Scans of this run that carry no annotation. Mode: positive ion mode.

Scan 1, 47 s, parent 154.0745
m/z: 87.0282,96.0324,105.0384,114.0003,114.0441,115.0076,125.0544,133.0168,134.0583,136.0434,145.9924,149.0120,151.0272,154.0750
rel_int: 0.013,0.061,0.117,0.005,0.109,0.037,0.095,0.065,0.067,0.005,0.005,0.008,0.049,1.000

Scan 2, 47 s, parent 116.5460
m/z: 87.0276,97.9907,105.0371,105.0584,105.0783,114.0441,114.1191,115.0050
rel_int: 0.210,0.235,0.648,0.035,0.081,1.000,0.087,0.890

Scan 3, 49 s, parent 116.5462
m/z: 96.0345,105.0375,114.0443,114.0772,115.0065
rel_int: 0.288,0.660,1.000,0.027,0.088

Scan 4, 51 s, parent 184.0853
m/z: 95.0266,96.0342,113.0368,117.0397,126.0436,127.0446,135.0497,145.0184,154.0742,155.0737,159.9771,163.0805,166.9940,177.9776,184.0866
rel_int: 0.027,0.061,0.041,0.263,0.856,0.065,0.335,0.044,0.141,0.032,0.066,0.053,0.025,0.055,1.000

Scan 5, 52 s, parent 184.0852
m/z: 84.9650,104.0262,108.0330,113.0357,117.0390,125.0544,126.0443,126.0695,127.0434,127.8797,135.0494,145.0146,154.0720,155.0654,159.9695,162.0083,184.0838
rel_int: 0.024,0.045,0.032,0.090,0.315,0.039,1.000,0.025,0.044,0.024,0.204,0.038,0.119,0.056,0.045,0.036,0.581

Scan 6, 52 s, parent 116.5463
m/z: 87.0288,96.0329,96.9994,98.9828,99.0798,105.0392,114.0412
rel_int: 0.322,1.000,0.178,0.153,0.149,0.622,0.475

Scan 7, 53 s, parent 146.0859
m/z: 99.0275,101.0232,108.0557,117.0656,118.0671,125.0505,126.0720,135.0510,135.1283,136.0470,146.0864
rel_int: 0.081,0.066,0.023,0.309,0.156,0.137,0.136,0.116,0.025,0.061,1.000

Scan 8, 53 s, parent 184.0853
m/z: 99.0572,105.0330,108.9621,113.0383,114.0363,117.0383,126.0437,126.0702,127.0448,133.0209,135.0500,140.0571,154.0731,155.0752,159.9768,181.0333,184.0858
rel_int: 0.043,0.061,0.048,0.052,0.065,0.293,0.942,0.063,0.072,0.047,0.278,0.039,0.105,0.041,0.047,0.043,1.000

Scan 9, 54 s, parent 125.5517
m/z: 114.0379,115.0041
rel_int: 1.000,0.365

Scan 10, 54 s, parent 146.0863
m/z: 117.0393,117.0645,119.0401,126.0716,129.0555,134.9905,135.0456,136.0473,137.0476,137.0844,139.0591,146.0831
rel_int: 0.043,0.219,0.227,0.303,0.174,0.256,0.458,0.196,0.135,0.133,0.161,1.000

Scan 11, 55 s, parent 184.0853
m/z: 95.0276,104.0324,113.0368,117.0368,117.1069,126.0443,126.1081,126.9878,127.0458,130.9620,135.0500,136.0471,136.1091,137.0928,137.1332,143.9963,157.0771,163.0711,166.9955,177.9852,181.0392,184.0857
rel_int: 0.015,0.045,0.020,0.231,0.018,0.564,0.041,0.013,0.031,0.019,0.122,0.033,0.015,0.015,0.021,0.025,0.018,0.028,0.031,0.015,0.020,1.000

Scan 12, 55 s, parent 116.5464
m/z: 96.0331,97.9888,99.0467,105.0403,114.0440,115.0028
rel_int: 0.329,0.062,0.072,0.349,1.000,0.093

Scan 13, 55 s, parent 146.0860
m/z: 115.0669,117.0380,118.0428,126.0702,127.9777,135.0533,136.0455,137.0517,143.9495,146.0878
rel_int: 0.046,0.050,0.082,0.068,0.046,0.224,0.040,0.063,0.048,1.000

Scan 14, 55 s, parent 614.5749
m/z: 154.0759,154.1467,155.0727,171.0300,209.0705,251.8772,302.8844,303.1087,355.7924,367.9460,403.4879,452.0093,476.5408,491.0073,521.0365,529.9133,547.5376,548.0541,549.5255,557.0364,566.9532,568.1835
rel_int: 1.000,0.140,0.144,0.264,0.257,0.147,0.167,0.145,0.149,0.188,0.206,0.200,0.245,0.206,0.138,0.183,0.388,0.154,0.199,0.136,0.149,0.149

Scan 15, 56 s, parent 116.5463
m/z: 87.0291,105.0377,106.0402,107.0373,114.0432,115.0059
rel_int: 0.186,1.000,0.221,0.221,0.564,0.233

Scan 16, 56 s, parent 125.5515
m/z: 105.0370,114.0444,117.0461
rel_int: 1.000,0.756,0.307

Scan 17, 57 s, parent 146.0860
m/z: 99.0277,105.0408,108.0609,117.0636,126.0692,126.9994,133.0364,135.0518,137.0528,146.0878
rel_int: 0.123,0.075,0.135,0.137,0.132,0.088,0.087,0.212,0.096,1.000

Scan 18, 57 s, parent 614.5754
m/z: 125.0522,154.0748,167.0300,249.1237,273.0678,293.0171,302.0995,307.1361,327.3302,363.1118,372.9534,397.9699,436.9894,483.1096,484.0312,538.5302,547.5272,547.6386,548.0175,548.0490,557.0316,598.0394
rel_int: 0.125,0.571,0.151,0.106,0.166,0.111,0.131,0.100,0.105,0.096,0.131,0.131,0.111,0.112,0.115,0.102,1.000,0.111,0.130,0.116,0.141,0.130

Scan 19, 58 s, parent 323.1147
m/z: 116.9590,129.9761,130.9821,146.9744,146.9955,148.9886,153.1244,187.0109,187.0782,188.0916,189.0162,189.0460,205.0162,207.0320,208.0305,232.0482,258.1018,277.0944,307.1469,321.1247,321.1535,323.1134
rel_int: 0.074,0.096,0.206,0.112,0.095,0.325,0.071,0.089,0.087,0.100,0.161,0.077,0.326,0.397,0.077,0.069,0.202,0.071,0.068,0.074,0.148,1.000

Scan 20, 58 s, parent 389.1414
m/z: 137.0404,177.0677,195.0786,215.0159,233.0212,235.1126,236.1167,255.0473,273.0568,293.1527,294.1591,295.0881,353.1223
rel_int: 0.063,0.088,0.074,0.048,0.026,0.141,0.026,0.108,0.083,1.000,0.106,0.021,0.032

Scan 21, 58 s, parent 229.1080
m/z: 104.0299,116.0714,120.9645,130.9805,133.0402,146.9668,148.9989,161.0686,162.0621,162.1597,163.0639,164.0623,167.0058,205.0129,205.0351,207.0334,211.1428
rel_int: 0.062,0.047,0.043,0.082,0.146,0.036,0.031,0.071,1.000,0.069,0.038,0.062,0.069,0.096,0.077,0.157,0.037

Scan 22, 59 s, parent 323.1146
m/z: 129.9673,148.9896,151.0303,154.0769,176.0068,187.0048,189.0190,190.0250,205.0190,206.0179,207.0329,208.0344,209.0321,222.0132,225.0630,234.1154,248.1087,278.0856,283.0416,315.1215,321.1532,323.1154
rel_int: 0.029,0.076,0.033,0.089,0.020,0.059,0.036,0.028,0.058,0.052,0.202,0.035,0.026,0.030,0.020,0.031,0.028,0.029,0.031,0.020,0.047,1.000

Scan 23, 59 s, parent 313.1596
m/z: 119.0249,121.0208,139.0330,157.0867,158.1518,174.0474,178.0538,179.0652,191.0639,195.0834,196.8138,197.0774,201.1247,215.0406,235.1099,253.1544,255.0694,293.1543,293.3155,294.1575,294.9202,298.1817
rel_int: 0.034,0.049,0.116,0.025,0.028,0.031,0.037,0.055,0.027,0.088,0.027,0.082,0.041,0.062,0.071,0.029,0.071,1.000,0.029,0.110,0.025,0.052

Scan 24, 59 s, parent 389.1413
m/z: 137.0412,159.0625,177.0705,195.0791,197.0065,215.0172,235.1101,236.1197,237.0357,255.0482,293.1534,294.1568
rel_int: 0.033,0.043,0.059,0.105,0.023,0.021,0.089,0.040,0.041,0.084,1.000,0.163

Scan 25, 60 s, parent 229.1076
m/z: 116.0693,117.0898,123.0779,130.9800,131.9813,135.1017,139.0497,161.0691,162.0607,163.0614,166.9959,187.0014,189.0202,205.0168,207.0325,211.1842
rel_int: 0.096,0.057,0.082,0.149,0.065,0.066,0.090,0.085,1.000,0.079,0.074,0.085,0.047,0.225,0.319,0.026

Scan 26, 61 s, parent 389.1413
m/z: 137.0374,161.0740,175.0599,177.0713,195.0800,197.0023,215.0178,235.1141,237.0349,273.0563,293.1544,293.2641,294.1560,295.1519
rel_int: 0.046,0.022,0.020,0.059,0.095,0.020,0.052,0.121,0.037,0.054,1.000,0.023,0.121,0.028

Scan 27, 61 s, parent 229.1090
m/z: 95.0859,104.0318,115.0890,118.0865,128.9605,130.9762,133.0359,148.9891,151.0814,154.0720,162.0620,167.0045,205.0121,205.0402,207.0317,210.0753,225.0406,229.1128
rel_int: 0.077,0.159,0.061,0.070,0.043,0.106,0.099,0.085,0.025,0.096,1.000,0.066,0.088,0.107,0.486,0.049,0.034,0.106

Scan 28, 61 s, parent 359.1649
m/z: 103.0719,157.0835,157.1294,170.0417,193.0300,195.0535,196.0558,223.0461,223.0851,225.0772,233.0409,240.0654,241.0584,242.0570,242.0818,245.0516,271.1385,291.1134,311.1331,312.1391,315.1285,357.1673
rel_int: 0.034,1.000,0.041,0.034,0.036,0.106,0.044,0.305,0.041,0.036,0.049,0.044,0.562,0.078,0.043,0.100,0.036,0.035,0.212,0.058,0.077,0.040

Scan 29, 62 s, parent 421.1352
m/z: 157.0821,173.0550,191.0537,193.0547,195.0273,203.0081,207.0257,211.0662,241.0374,242.0402,259.0115,259.0480,285.1487,287.0409,288.0438,305.0504,306.0571,308.1331,323.2587,355.0783,375.1222,421.1292
rel_int: 0.339,0.067,0.148,0.251,0.067,0.052,0.052,0.243,1.000,0.112,0.051,0.595,0.049,0.937,0.123,0.561,0.085,0.049,0.069,0.058,0.088,0.072

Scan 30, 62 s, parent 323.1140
m/z: 115.9572,130.9763,134.9718,135.1046,148.9945,149.9580,150.1510,176.0112,187.0081,188.0642,190.0703,205.0149,207.0285,209.0696,220.1386,237.0652,265.0763,280.1516,292.0952,295.0402,321.1549,323.1119
rel_int: 0.116,0.122,0.112,0.182,0.116,0.110,0.158,0.097,0.234,0.110,0.177,0.146,0.495,0.118,0.148,0.106,0.142,0.101,0.133,0.139,0.459,1.000

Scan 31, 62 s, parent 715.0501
m/z: 314.8518,332.8659,350.8737,368.8828,370.9636,374.8198,388.9904,392.8354,410.8424,428.8505,429.8500,446.8622,447.8558,464.8774,466.8821,466.9635,482.8883,484.9689,485.9646,562.9528,580.9564,581.9539
rel_int: 0.086,0.073,0.075,0.139,0.080,0.208,0.129,0.249,0.214,0.387,0.100,0.426,0.130,0.173,0.069,0.178,0.106,0.312,0.112,0.152,1.000,0.497

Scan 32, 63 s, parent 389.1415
m/z: 95.0941,137.0386,154.0818,177.0727,178.0727,183.0280,195.0874,196.9979,205.0684,215.0144,219.0499,227.9762,235.1118,255.0478,256.0812,273.0624,292.1707,293.1134,293.1533,293.2134,294.1625,295.1584
rel_int: 0.025,0.035,0.035,0.052,0.030,0.023,0.052,0.024,0.028,0.058,0.027,0.030,0.188,0.121,0.028,0.038,0.028,0.038,1.000,0.041,0.060,0.034

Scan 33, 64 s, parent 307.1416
m/z: 151.0999,154.0741,157.0846,168.0756,189.0450,191.0544,207.0517,210.0716,210.9930,219.0547,237.0725,238.1632,249.1005,252.7959,260.0440,267.1036,267.9091,287.0970,305.0862,305.1559,307.1416
rel_int: 0.157,0.919,0.217,0.060,0.050,0.291,0.147,0.145,0.161,0.050,0.254,0.287,0.186,0.103,0.155,0.172,0.178,0.205,0.062,0.985,1.000

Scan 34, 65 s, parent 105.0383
m/z: 96.0343
rel_int: 1.000

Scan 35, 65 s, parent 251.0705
m/z: 137.0377,145.0652,147.0221,154.0787,165.0300,198.9294,203.9172,205.0654,207.1118,209.0792,215.9597,216.9433,223.0756,224.0870,234.9492,240.9579
rel_int: 0.031,0.042,0.107,0.086,0.060,0.061,0.039,0.088,0.026,0.037,0.031,0.142,0.398,0.032,1.000,0.048

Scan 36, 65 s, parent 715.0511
m/z: 316.8530,350.8732,370.9716,374.8183,388.9826,392.8328,407.0026,410.8622,411.8531,428.8568,446.8671,447.8621,448.8625,464.8774,466.9621,484.9703,485.9493,580.9581,581.9673,582.9611,583.9660,646.0458
rel_int: 0.061,0.124,0.087,0.122,0.087,0.224,0.078,0.065,0.060,0.247,0.300,0.080,0.062,0.239,0.113,0.107,0.062,1.000,0.201,0.210,0.065,0.071

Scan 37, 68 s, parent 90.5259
m/z: 79.0139,88.0211
rel_int: 1.000,0.132

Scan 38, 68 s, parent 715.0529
m/z: 332.8611,348.9509,350.8734,356.8158,374.8271,392.8322,393.8252,407.0003,410.8405,428.8546,429.8427,430.8559,446.8633,464.8717,466.8605,466.9545,484.9692,502.9612,562.9436,580.9598,581.9612,582.9582
rel_int: 0.151,0.107,0.107,0.084,0.163,0.169,0.101,0.125,0.223,0.279,0.128,0.094,0.380,0.090,0.094,0.275,0.269,0.084,0.152,1.000,0.316,0.245

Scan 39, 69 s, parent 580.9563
m/z: 212.9975,310.8269,314.8625,334.9325,350.8725,368.8839,374.8181,410.8402,425.0055,428.8535,429.8509,435.9414,446.8582,446.8949,448.8500,464.8683,465.8703,466.9496,484.9843,486.9819,563.9305,580.9576
rel_int: 0.239,0.239,0.323,0.220,1.000,0.412,0.436,0.433,0.270,0.782,0.265,0.215,0.462,0.333,0.543,0.417,0.367,0.669,0.220,0.228,0.265,0.548

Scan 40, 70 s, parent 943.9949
m/z: 158.0904,430.9113,458.1394,553.7832,593.8135,595.7537,602.8510,667.7480,703.6494,777.7570,790.7169,845.7145,926.1537,940.8677,943.9946
rel_int: 0.060,0.044,0.059,0.068,0.064,0.091,0.059,0.077,0.105,0.087,0.084,0.073,0.039,0.053,1.000

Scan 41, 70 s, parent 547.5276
m/z: 191.0519,267.0181,277.0085,317.0194,321.9332,371.0049,384.9822,389.8817,413.2538,415.2633,423.0176,429.4826,434.9462,442.4792,448.8595,448.9460,452.8764,466.8742,506.3774,510.7692,528.8618,547.5322
rel_int: 0.216,0.278,0.304,0.248,0.252,0.278,0.392,0.271,0.229,0.621,0.252,0.323,0.307,0.222,0.252,0.373,0.320,0.422,0.284,0.232,0.291,1.000

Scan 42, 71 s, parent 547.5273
m/z: 112.9871,219.0580,307.1367,320.8697,332.9956,336.8587,350.3967,374.8798,378.9388,408.9172,414.8573,415.2751,419.8791,429.2539,432.8806,473.9763,482.8859,492.3459,494.8352,530.9358,545.2669,547.5300
rel_int: 0.185,0.104,0.084,0.079,0.069,0.103,0.085,0.080,0.075,0.117,0.081,0.087,0.069,0.069,0.116,0.084,0.070,0.073,0.086,0.087,0.078,1.000

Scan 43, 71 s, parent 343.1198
m/z: 173.0847,183.0587,189.0416,190.0362,191.0555,192.0652,195.0536,209.0713,227.0306,227.0545,229.0722,236.0426,271.0332,297.9015,298.9201,307.1421,308.1547,323.9015,323.9435,329.0695,341.2570,343.1238
rel_int: 0.219,0.254,0.180,0.243,0.172,0.205,0.336,0.459,0.615,0.290,0.229,0.194,0.208,0.290,0.273,1.000,0.169,0.199,0.243,0.276,0.306,0.451

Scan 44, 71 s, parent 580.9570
m/z: 242.9798,307.3356,314.8582,315.8474,374.8222,392.8292,394.8238,405.8686,408.9209,410.8373,414.8063,428.8579,429.8483,446.8674,450.9004,464.8654,466.9509,509.9599,535.9686,562.9432,563.9378,580.9557
rel_int: 0.331,0.252,0.333,0.244,0.415,0.367,0.244,0.263,0.305,0.381,0.286,0.711,0.471,0.563,0.252,0.300,0.291,0.274,0.289,0.552,0.415,1.000

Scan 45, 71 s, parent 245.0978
m/z: 155.0795,191.0617,199.0490,201.9945,209.0004,219.9953,245.0994
rel_int: 0.121,0.055,0.076,0.120,0.067,0.027,1.000

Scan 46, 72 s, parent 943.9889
m/z: 400.9628,438.9673,498.5012,561.2410,608.8925,644.8506,657.9196,659.9353,677.9747,678.1121,695.8071,715.0685,754.6960,792.3168,798.2612,812.6656,823.7139,871.6913,905.7219,931.7994,941.1392,943.9885
rel_int: 0.069,0.044,0.056,0.051,0.052,0.030,0.029,0.027,0.040,0.011,0.024,0.063,0.062,0.066,0.015,0.038,0.038,0.080,0.060,0.015,0.016,1.000

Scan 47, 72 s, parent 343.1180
m/z: 171.0435,177.1106,189.0448,191.0674,195.0769,209.0814,210.0842,212.9144,222.9235,223.9401,227.0099,227.0334,229.0356,231.0947,244.0336,300.9190,307.1457,308.1418,311.0609,317.0063,341.2699,343.1188
rel_int: 0.182,0.176,0.196,0.206,0.204,0.226,0.196,0.137,0.178,0.206,0.166,0.281,0.147,0.137,0.188,0.192,1.000,0.172,0.198,0.214,0.311,0.838

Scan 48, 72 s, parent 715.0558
m/z: 316.8661,350.8746,368.8835,370.9715,374.8244,377.1494,378.1330,388.9755,392.8434,394.8391,406.9956,410.8472,411.8490,428.8544,429.0421,446.8688,464.8736,466.9589,484.9704,580.9581,581.9626,582.9580
rel_int: 0.095,0.107,0.178,0.253,0.192,0.116,0.088,0.109,0.137,0.125,0.142,0.347,0.140,0.632,0.103,0.770,0.352,0.198,0.291,1.000,0.383,0.204

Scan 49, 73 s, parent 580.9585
m/z: 191.0636,276.9341,289.0655,302.9232,330.2011,350.9740,352.8733,353.8763,392.8400,394.8264,410.8456,428.8554,436.9506,439.4857,446.8630,447.8575,462.9353,464.8721,466.9573,482.9530,484.9734,580.9521
rel_int: 0.176,0.187,0.257,0.235,0.218,0.200,0.281,0.169,0.385,0.202,0.321,1.000,0.182,0.185,0.470,0.191,0.207,0.246,0.354,0.218,0.261,0.817

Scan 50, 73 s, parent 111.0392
m/z: 88.0217,92.9886,96.0114,109.0375
rel_int: 1.000,0.821,0.821,0.786

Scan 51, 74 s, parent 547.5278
m/z: 112.9903,157.0925,187.9402,193.0540,215.0013,247.9317,291.1592,340.3925,342.9142,342.9996,354.8748,376.8332,383.9868,413.2491,413.4495,414.3369,415.2668,482.2764,492.7730,508.9173,541.6883,547.5238
rel_int: 0.166,0.195,0.148,0.211,0.157,0.191,0.157,0.189,0.153,0.160,0.150,0.150,0.155,0.160,0.151,0.133,0.132,0.276,0.155,0.191,0.169,1.000

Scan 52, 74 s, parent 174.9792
m/z: 96.0327,98.0030,118.0438,124.9980,130.0994,134.0628,138.9673,151.0378,154.0749,156.9753,158.0065,158.9704,169.0363,173.0489,174.9815
rel_int: 0.123,0.100,0.093,0.056,0.079,0.081,0.050,0.069,1.000,0.244,0.047,0.145,0.041,0.113,0.718

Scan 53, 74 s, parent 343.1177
m/z: 158.0495,191.0593,209.0245,209.0710,210.1146,210.9048,227.0357,229.0375,237.1713,245.0464,249.9205,251.0117,265.0945,292.9916,296.9126,307.1423,308.0926,308.1558,313.3881,339.9008,341.2650,343.1187
rel_int: 0.114,0.291,0.114,0.125,0.080,0.084,0.276,0.105,0.132,0.101,0.121,0.073,0.149,0.141,0.084,1.000,0.085,0.115,0.086,0.084,0.205,0.282

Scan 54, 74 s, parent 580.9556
m/z: 157.0823,297.3254,332.8678,333.8624,350.8727,352.8676,356.8094,392.8246,393.8443,394.8372,410.8489,412.8372,428.8531,429.8575,435.2786,446.8586,448.8652,464.8899,466.9624,484.9666,493.4982,580.9551
rel_int: 0.214,0.214,0.267,0.248,0.344,0.285,0.218,0.539,0.228,0.240,0.353,0.370,0.341,0.269,0.214,0.568,0.495,0.275,0.214,0.271,0.214,1.000

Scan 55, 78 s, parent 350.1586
m/z: 174.0180,178.9954,183.0667,191.0538,197.0036,209.0693,215.0158,219.0508,237.0340,237.0648,238.0380,255.0495,256.0504,273.0607,274.9838,277.8358,293.0184,307.1066,307.1353,308.9046,325.1091,333.0256
rel_int: 0.115,0.343,0.133,0.169,0.202,0.165,0.545,0.152,0.119,0.650,0.164,0.723,0.144,0.389,0.326,0.124,0.151,1.000,0.232,0.149,0.124,0.388

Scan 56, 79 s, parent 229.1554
m/z: 116.0023,116.0729,151.0220,162.0717,165.9284,168.9230,171.9690,183.1088,188.9772,209.0693,211.1096,215.9483
rel_int: 0.158,1.000,0.153,0.141,0.235,0.244,0.286,0.145,0.223,0.164,0.225,0.189

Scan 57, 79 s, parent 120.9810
m/z: 84.9600,84.9893,102.9698,120.9815
rel_int: 1.000,0.046,0.634,0.526

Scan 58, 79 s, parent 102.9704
m/z: 84.9603,88.0227,90.5264,99.5362,100.0294
rel_int: 1.000,0.174,0.194,0.345,0.102

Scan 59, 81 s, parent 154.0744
m/z: 87.0300,96.0343,98.9806,105.0387,106.9921,107.0355,110.0313,114.0428,115.0061,116.0106,125.0007,125.0516,132.0432,133.0142,133.0558,134.0708,136.0118,136.1071,142.9849,150.9912,151.0262,154.0742
rel_int: 0.053,0.041,0.022,0.089,0.024,0.034,0.038,0.087,0.027,0.030,0.074,0.060,0.170,0.050,0.036,0.038,0.027,0.023,0.030,0.026,0.079,1.000

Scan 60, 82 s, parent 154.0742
m/z: 87.0271,96.0329,99.0142,100.9917,105.0358,106.9902,110.0317,114.0475,115.0073,118.0930,119.0385,123.0332,124.9722,125.0051,131.0029,132.0454,134.0614,134.9873,135.0247,141.0491,145.0165,151.0317
rel_int: 0.525,0.241,0.127,0.168,0.195,0.135,0.119,0.189,0.133,0.122,0.197,0.152,0.184,0.154,0.173,1.000,0.487,0.208,0.149,0.626,0.122,0.202

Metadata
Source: Homo sapiens
Instrument: maXis
Study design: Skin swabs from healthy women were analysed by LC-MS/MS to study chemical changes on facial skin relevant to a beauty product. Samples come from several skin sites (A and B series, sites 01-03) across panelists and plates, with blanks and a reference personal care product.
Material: facial skin swab
Clinical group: healthy
Extract: ethanol-water 1:1
Method: C18 reverse phase, ESI positive, maXis
Study: Shiseido skin samples
Accession: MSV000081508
